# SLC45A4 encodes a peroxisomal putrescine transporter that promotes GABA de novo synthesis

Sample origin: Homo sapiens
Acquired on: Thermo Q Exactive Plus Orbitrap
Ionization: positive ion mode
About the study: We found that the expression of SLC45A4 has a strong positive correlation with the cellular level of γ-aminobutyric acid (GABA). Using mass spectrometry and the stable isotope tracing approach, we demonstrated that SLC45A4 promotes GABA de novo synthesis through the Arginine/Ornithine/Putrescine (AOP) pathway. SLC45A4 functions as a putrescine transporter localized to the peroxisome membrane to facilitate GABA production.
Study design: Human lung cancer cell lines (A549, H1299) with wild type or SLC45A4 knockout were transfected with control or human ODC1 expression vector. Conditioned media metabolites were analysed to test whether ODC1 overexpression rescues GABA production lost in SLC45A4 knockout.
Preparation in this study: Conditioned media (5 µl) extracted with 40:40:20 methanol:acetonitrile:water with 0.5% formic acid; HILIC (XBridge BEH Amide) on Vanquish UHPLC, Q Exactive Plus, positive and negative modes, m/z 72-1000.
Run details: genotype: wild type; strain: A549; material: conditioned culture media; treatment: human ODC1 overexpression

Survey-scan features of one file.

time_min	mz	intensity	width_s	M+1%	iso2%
3.20	571.932	7.3e5	4	-	-
3.20	537.878	2.5e5	8	20	-
3.24	715.063	7.1e5	20	-	-
3.24	717.061	3.8e5	20	-	-
3.25	709.072	3.8e5	20	-	-
3.26	713.067	8.8e5	20	13	-
3.26	711.069	7.2e5	20	15	-
3.33	554.905	1.2e6	3	18	-
3.33	571.932	9.8e5	3	19	-
3.33	537.878	3.1e5	3	-	-
3.33	578.905	2.5e5	3	-	-
3.42	186.062	5.8e5	22	6	-
3.42	112.051	1.1e6	24	5	-
3.44	554.906	1.3e6	6	19	4
3.44	571.932	9.4e5	6	19	-
3.44	204.052	3.6e5	12	7	-
3.44	537.878	3.4e5	7	18	-
3.44	578.905	2.6e5	6	18	-
3.44	203.068	2.3e5	8	-	-
3.45	89.035	8.5e5	25	-	-
3.46	205.097	1.2e6	10	12	-
3.46	188.071	4.5e5	9	24	-
3.48	129.077	2.4e5	19	-	-
3.49	154.072	6.9e5	101	5	-
3.51	159.092	4.1e5	8	9	-
3.61	554.906	2.4e6	2	19	4
3.61	571.932	1.8e6	2	18	4
3.61	537.878	7.0e5	2	18	-
3.61	578.905	4.3e5	2	26	-
3.61	552.910	4.0e5	2	18	-
3.61	569.937	3.2e5	2	16	-
3.67	554.906	2.0e6	2	18	4
3.67	571.932	1.4e6	2	20	5
3.67	537.878	5.9e5	2	-	-
3.67	578.906	4.3e5	2	20	-
3.67	552.910	3.9e5	2	-	-
3.67	569.937	2.8e5	2	-	-
3.72	166.086	6.0e6	14	10	-
3.72	554.906	1.7e6	2	19	-
3.72	571.932	1.2e6	2	19	-
3.72	537.878	4.8e5	2	-	-
3.72	552.910	3.1e5	2	19	-
3.72	569.937	2.3e5	2	-	-
3.72	120.081	1.4e6	14	-	-
3.72	578.906	3.8e5	2	-	-
3.80	554.906	2.6e6	1	19	4
3.80	571.932	1.9e6	1	18	-
3.80	537.879	7.5e5	1	18	-
3.80	578.906	5.6e5	1	18	-
3.80	552.910	4.6e5	1	19	-
3.80	569.937	3.4e5	1	19	-
3.84	173.078	4.6e5	49	-	-
3.86	554.906	3.6e6	1	19	4
3.86	571.932	2.6e6	1	18	4
3.86	537.879	1.0e6	1	19	-
3.86	578.906	7.5e5	1	21	-
3.86	552.910	6.5e5	1	18	-
3.86	569.937	4.6e5	1	-	-
3.86	597.912	2.7e5	2	-	-
3.86	614.939	2.5e5	2	-	-
3.93	104.993	4.0e5	30	-	-
3.94	199.001	2.2e6	38	7	38
3.97	552.910	2.9e5	2	-	-
3.97	572.935	2.3e5	2	24	-
4.00	132.102	1.7e7	14	-	-
4.00	419.275	6.1e5	7	21	-
4.00	176.139	2.6e5	6	-	-
4.02	86.097	2.6e6	14	-	-
4.04	88.051	6.5e6	18	2	-
4.04	133.105	1.1e6	14	3	-
4.14	554.906	1.7e6	1	19	-
4.14	571.932	1.2e6	1	19	-
4.14	537.878	4.7e5	1	-	-
4.14	578.906	3.2e5	1	22	-
4.14	552.910	3.0e5	2	-	-
4.14	540.890	2.8e5	2	-	-
4.14	569.937	2.4e5	2	-	-
4.23	554.906	9.2e5	3	18	-
4.23	571.932	7.4e5	2	17	-
4.23	540.890	2.9e5	3	18	-
4.23	537.878	2.6e5	2	-	-
4.24	383.204	3.1e6	30	20	-
4.24	365.136	5.4e5	26	24	-
4.24	299.110	3.6e5	25	15	-
4.24	104.107	5.2e7	6	0	-
4.24	105.111	2.9e6	6	4	-
4.33	261.110	4.4e5	26	-	-
4.36	75.056	7.6e5	62	-	-
4.37	554.906	5.5e5	3	-	-
4.37	571.932	4.3e5	3	18	-
4.37	557.916	2.4e5	6	-	-
4.38	540.890	3.1e5	6	16	-
4.45	492.317	3.3e5	13	27	-
4.46	146.165	1.9e6	43	8	-
4.46	152.203	3.5e5	39	-	-
4.46	257.099	2.5e5	48	-	-
4.51	132.102	2.2e7	13	7	-
4.51	86.097	5.2e6	14	6	-
4.52	118.123	4.0e5	120	-	-
4.54	270.155	4.9e5	6	-	-
4.54	540.890	2.4e5	3	-	-
4.55	554.906	6.5e5	2	16	-
4.55	571.932	5.2e5	2	16	-
4.57	335.106	1.2e7	8	18	1
4.57	357.088	3.8e5	8	19	-
4.59	337.103	6.2e5	11	17	-
4.63	554.906	1.6e6	1	17	-
4.63	571.932	1.2e6	2	20	-
4.63	537.878	4.2e5	3	-	-
4.63	578.906	3.3e5	2	-	-
4.63	552.910	2.8e5	3	-	-
4.63	540.890	2.6e5	2	-	-
4.73	150.058	3.4e6	17	-	-
4.73	209.102	3.1e5	9	-	-
4.75	133.032	4.4e5	17	-	-
4.75	231.084	4.7e5	9	9	-
4.76	554.906	1.2e6	2	17	5
4.76	537.878	3.5e5	2	16	-
4.77	571.932	8.5e5	2	18	5
4.77	578.905	2.4e5	2	26	-
4.79	353.117	2.7e6	17	17	4
4.79	375.098	5.3e5	9	-	-
4.96	104.107	8.2e6	8	6	-
5.02	554.906	2.9e5	5	16	-
5.06	137.071	6.0e6	7	8	-
5.09	554.906	6.4e5	1	-	-
5.09	571.932	3.7e5	1	-	-
5.17	187.058	3.2e5	5	-	-
5.21	165.055	2.7e5	14	-	-
5.21	215.125	2.5e5	61	-	-
5.23	183.085	2.8e5	14	-	-
5.25	182.081	2.7e6	14	-	-
5.26	136.076	2.9e5	15	-	-
5.27	181.994	5.6e5	100	6	-
5.30	388.254	2.9e5	20	-	-
5.32	137.071	4.6e6	5	8	-
5.34	217.104	4.8e5	26	9	-
5.43	152.203	1.1e6	8	-	-
5.43	165.051	9.1e5	47	11	15
5.43	104.993	4.7e5	28	-	-
5.44	222.005	3.1e5	23	-	-
5.46	152.203	1.1e6	3	-	-
5.46	173.078	5.5e5	54	-	-
5.46	241.050	4.0e5	45	-	-
5.46	181.028	3.0e6	47	-	-
5.46	140.002	6.2e5	47	-	-
5.47	200.023	5.4e5	46	-	-
5.47	222.055	3.0e5	46	12	-
5.47	119.090	5.7e5	24	9	-
5.50	118.086	1.0e7	43	-	-
5.50	72.081	4.0e5	12	-	-
5.51	158.137	2.9e5	59	-	-
5.51	133.983	2.8e5	10	-	-
5.54	194.118	3.0e5	55	-	-
5.56	126.022	2.5e5	10	-	-
5.60	122.081	4.1e6	7	5	-
5.61	152.203	1.1e6	8	-	-
5.62	157.134	3.2e6	173	-	-
5.62	106.087	5.4e5	10	-	-
5.64	208.044	2.8e5	86	-	-
5.64	164.113	2.1e6	6	-	-
5.64	419.275	4.1e5	68	-	-
5.66	152.203	1.8e6	3	-	-
5.69	116.071	1.4e7	14	6	1
5.69	176.139	8.1e5	46	8	-
5.72	265.112	3.5e6	10	13	-
5.73	122.071	4.1e5	10	-	-
5.74	381.110	2.4e5	11	-	-
5.74	233.079	9.2e5	10	-	-
5.74	120.966	7.3e5	9	-	-
5.74	218.943	4.6e5	6	-	-
5.74	231.099	2.3e5	10	-	-
5.75	203.223	2.9e6	28	-	-
5.75	277.105	4.2e5	10	12	-
5.75	78.956	2.6e5	11	-	-
5.75	136.940	5.9e6	7	2	15
5.75	399.178	1.3e6	13	-	-
5.75	189.052	7.7e5	10	7	8
5.75	234.917	6.1e5	6	-	-
5.75	178.873	3.0e5	6	-	-
5.75	165.930	2.9e5	9	-	-
5.76	176.875	1.3e6	7	-	-
5.76	96.928	2.5e5	7	-	-
5.77	94.930	1.6e6	8	-	-
5.77	156.042	6.5e5	9	6	8
5.77	79.990	4.3e5	11	-	-
5.78	160.901	7.0e5	9	-	-
5.81	400.181	2.6e5	13	-	-
5.84	152.203	2.5e6	11	-	-
5.84	571.932	6.9e5	24	25	5
5.84	554.905	5.7e5	24	21	-
5.84	219.027	2.8e5	8	-	-
5.86	315.018	1.6e6	4	8	15
5.86	224.018	6.9e5	12	6	9
5.86	274.038	5.2e5	5	-	-
5.87	299.044	1.2e6	7	11	9
5.87	112.112	4.3e5	28	-	-
5.88	152.203	2.6e6	15	-	-
5.88	150.179	5.1e5	28	-	-
5.89	129.139	9.5e5	27	-	-
5.90	354.169	4.9e5	6	13	-
5.90	537.143	2.9e5	6	24	-
5.90	479.199	2.6e5	6	-	-
5.90	281.056	2.3e5	6	-	-
5.90	277.062	6.5e7	6	8	11
5.90	239.106	5.4e7	8	8	4
5.90	297.159	4.9e6	7	9	-
5.90	515.161	2.3e6	5	18	-
5.90	753.256	2.8e5	5	-	-
5.90	318.079	2.5e5	10	-	-
5.91	240.104	3.3e5	7	-	-
5.91	131.118	2.6e5	10	-	-
5.91	283.143	2.5e5	7	-	-
5.92	477.205	2.9e6	6	17	-
5.92	115.087	5.1e5	124	-	-
5.92	517.157	3.9e5	4	19	-
5.92	462.117	2.7e5	6	-	-
5.92	298.154	4.6e6	8	10	5
5.92	326.149	5.1e5	8	-	-
5.93	147.169	1.1e6	28	5	-
5.94	499.187	1.6e6	5	18	7
5.94	247.167	6.5e5	103	-	-
5.94	419.275	4.4e5	12	23	-
5.94	737.285	3.9e5	5	-	-
5.94	533.125	3.2e5	5	-	-
5.94	262.091	1.9e6	7	-	-
5.94	302.114	8.9e5	6	12	6
5.96	261.088	2.2e7	7	-	-
5.96	263.084	1.0e6	7	8	-
5.97	175.001	3.5e5	45	-	-
5.97	199.001	2.8e6	51	7	-
5.97	446.143	2.3e5	7	-	-
5.98	114.103	2.9e5	50	-	-
6.01	200.997	1.1e6	51	6	-
6.01	279.039	3.2e5	9	-	-
6.03	208.044	9.4e5	6	6	-
6.04	283.070	7.3e5	7	9	-
6.05	181.994	2.8e5	5	-	-
6.05	203.053	4.6e5	7	-	-
6.07	146.165	1.5e7	28	-	-
6.07	151.197	7.1e5	28	-	-
6.07	204.226	3.1e5	27	-	-
6.07	222.005	6.9e5	7	9	-
6.07	120.966	3.7e5	6	-	-
6.07	296.918	3.2e5	3	-	-
6.07	180.979	2.9e5	9	-	-
6.07	144.927	2.8e5	5	-	-
6.08	168.946	8.5e5	3	-	-
6.08	234.918	8.3e5	4	-	-
6.08	262.981	8.2e5	23	-	-
6.08	177.134	2.8e5	2	-	-
6.09	202.969	5.7e5	7	-	-
6.09	219.110	3.4e5	8	-	-
6.09	274.910	3.1e5	3	-	-
6.09	318.900	2.9e5	3	-	-
6.09	139.011	2.3e5	2	-	-
6.09	280.954	6.2e5	6	-	-
6.09	299.110	4.2e5	6	-	-
6.09	176.054	2.9e5	2	-	-
6.09	247.004	2.8e5	22	-	-
6.09	239.089	2.6e5	5	-	-
6.09	393.297	2.3e5	15	-	-
6.09	329.007	2.3e5	18	-	-
6.09	378.921	2.3e5	4	-	-
6.10	362.957	4.2e5	16	-	-
6.10	225.034	3.7e5	6	-	-
6.10	383.204	3.5e6	4	18	3
6.10	140.068	3.4e6	4	6	-
6.10	133.982	1.0e6	7	-	-
6.10	261.131	8.2e5	20	14	-
6.10	284.972	7.0e5	11	-	-
6.10	426.987	5.7e5	16	-	-
6.10	366.975	3.3e5	12	-	-
6.10	282.950	2.5e5	4	-	-
6.10	444.960	2.4e5	6	-	-
6.10	156.042	2.4e5	3	-	-
6.10	285.056	2.4e5	6	-	-
6.11	344.984	7.4e5	17	-	-
6.11	305.157	4.6e5	19	17	-
6.13	129.957	3.5e5	17	-	-
6.13	592.453	3.1e5	8	-	-
6.13	349.183	3.0e5	6	-	-
6.13	510.938	2.4e5	4	-	-
6.14	458.945	8.5e5	12	-	-
6.14	212.972	7.3e5	13	-	-
6.14	105.026	6.2e5	3	-	-
6.14	297.989	5.5e5	12	-	-
6.14	603.931	5.0e5	9	-	-
6.14	187.075	4.2e5	2	-	-
6.14	269.135	3.7e5	3	-	-
6.14	502.971	3.2e5	8	-	-
6.14	809.939	2.4e5	7	-	-
6.14	870.939	2.4e5	4	-	-
6.14	358.945	2.3e5	14	-	-
6.14	172.980	4.8e6	11	-	-
6.14	270.977	2.1e6	14	-	-
6.14	147.022	9.0e5	12	-	-
6.15	83.061	1.4e6	2	-	-
6.15	106.997	1.1e6	6	-	-
6.15	293.963	1.1e6	13	-	-
6.15	104.958	9.1e5	4	-	-
6.15	144.985	4.8e5	6	-	-
6.15	949.986	3.5e5	6	-	-
6.15	826.480	3.4e5	6	-	-
6.15	271.973	2.6e5	9	-	-
6.15	801.930	2.5e5	4	-	-
6.16	336.986	5.1e6	9	-	-
6.16	90.977	3.7e6	13	-	-
6.16	186.914	5.9e5	5	-	-
6.16	772.997	5.5e5	5	38	-
6.16	268.859	5.0e5	5	-	-
6.16	531.961	4.5e5	8	-	-
6.16	683.986	4.4e5	5	-	-
6.16	600.970	3.7e5	11	-	-
6.16	244.954	3.2e5	9	-	-
6.16	849.940	3.0e5	8	-	-
6.16	797.459	2.9e5	7	-	-
6.16	650.995	2.8e5	4	-	-
6.16	707.947	2.5e5	6	-	-
6.16	861.920	2.3e5	9	-	-
6.16	105.996	5.9e6	13	-	-
6.16	608.991	2.8e6	5	10	-
6.16	188.999	1.9e6	11	-	-
6.16	568.491	1.3e6	6	-	-
6.16	762.020	1.1e6	6	-	-
6.16	808.939	9.0e5	8	-	-
6.16	731.995	8.7e5	5	-	-
6.16	498.469	5.6e5	8	-	-
6.16	568.994	4.0e5	2	-	-
6.16	334.984	3.1e5	11	-	-
6.16	738.916	3.1e5	3	-	-
6.16	891.443	2.7e5	2	-	-
6.17	433.004	6.2e7	8	-	-
6.17	515.008	3.7e7	7	13	3
6.17	597.010	2.1e7	7	-	-
6.17	226.988	1.8e7	14	-	-
6.17	254.983	1.6e7	10	6	1
6.17	374.962	1.3e7	11	8	-
6.17	538.969	1.1e7	8	-	-
6.17	352.005	8.5e6	9	-	-
6.17	702.974	6.1e6	7	15	-
6.17	526.988	5.1e6	6	8	-
6.17	516.987	4.5e6	10	-	-
6.17	418.989	4.1e6	8	-	-
6.17	500.992	3.0e6	7	-	-
6.17	843.019	2.6e6	6	22	-
6.17	579.970	2.3e6	7	-	-
6.17	866.981	2.2e6	6	-	-
6.17	582.995	2.1e6	7	16	-
6.17	680.017	2.0e6	6	28	-
6.17	661.973	1.9e6	7	11	-
6.17	690.994	1.6e6	4	-	-
6.17	540.948	1.5e6	12	-	-
6.17	664.998	1.4e6	6	-	-
6.17	743.976	1.3e6	5	-	-
6.17	550.949	1.2e6	8	-	-
6.17	509.948	1.2e6	9	-	-
6.17	519.981	6.9e5	5	-	-
6.17	360.947	5.9e5	11	-	-
6.17	691.496	5.8e5	4	-	-
6.17	642.985	5.3e5	5	39	-
6.17	744.478	5.1e5	5	-	-
6.17	240.967	4.5e5	7	-	-
6.17	931.943	4.2e5	5	-	-
6.17	736.968	4.1e5	5	-	-
6.17	674.455	3.7e5	8	-	-
6.17	919.961	3.6e5	5	58	-
6.17	540.973	3.5e5	4	-	-
6.17	551.451	3.4e5	8	-	-
6.17	521.928	3.3e5	10	-	-
6.17	625.943	2.8e5	4	-	-
6.17	623.953	2.5e5	11	-	-
6.17	713.007	2.4e5	4	-	-
6.17	972.944	2.3e5	6	-	-
6.17	620.971	8.3e6	8	13	-
6.17	435.009	1.5e6	8	-	-
6.17	228.022	1.3e6	10	9	-
6.17	632.952	1.2e6	8	-	-
6.17	609.492	9.1e5	5	-	-
6.17	539.470	8.3e5	7	-	-
6.17	825.979	7.4e5	5	-	-
6.17	390.994	6.9e5	10	-	-
6.17	688.959	6.3e5	8	24	-
6.17	442.950	6.1e5	9	-	-
6.17	638.012	6.0e5	4	-	-
6.17	601.983	5.9e5	4	39	-
6.17	468.946	5.8e5	5	-	-
6.17	662.475	5.6e5	7	-	-
6.17	878.961	4.4e5	5	64	-
6.17	654.966	4.2e5	5	-	-
6.17	732.496	3.5e5	5	65	-
6.17	777.969	3.3e5	3	-	-
6.17	568.977	3.3e5	5	-	-
6.17	806.990	2.9e5	3	-	-
6.17	765.989	2.9e5	5	-	-
6.17	486.488	2.5e5	6	-	-
6.17	697.914	2.4e5	6	-	-
6.17	379.992	2.3e5	10	-	-
6.17	818.970	2.3e5	5	-	-
6.17	461.995	2.3e5	8	-	-
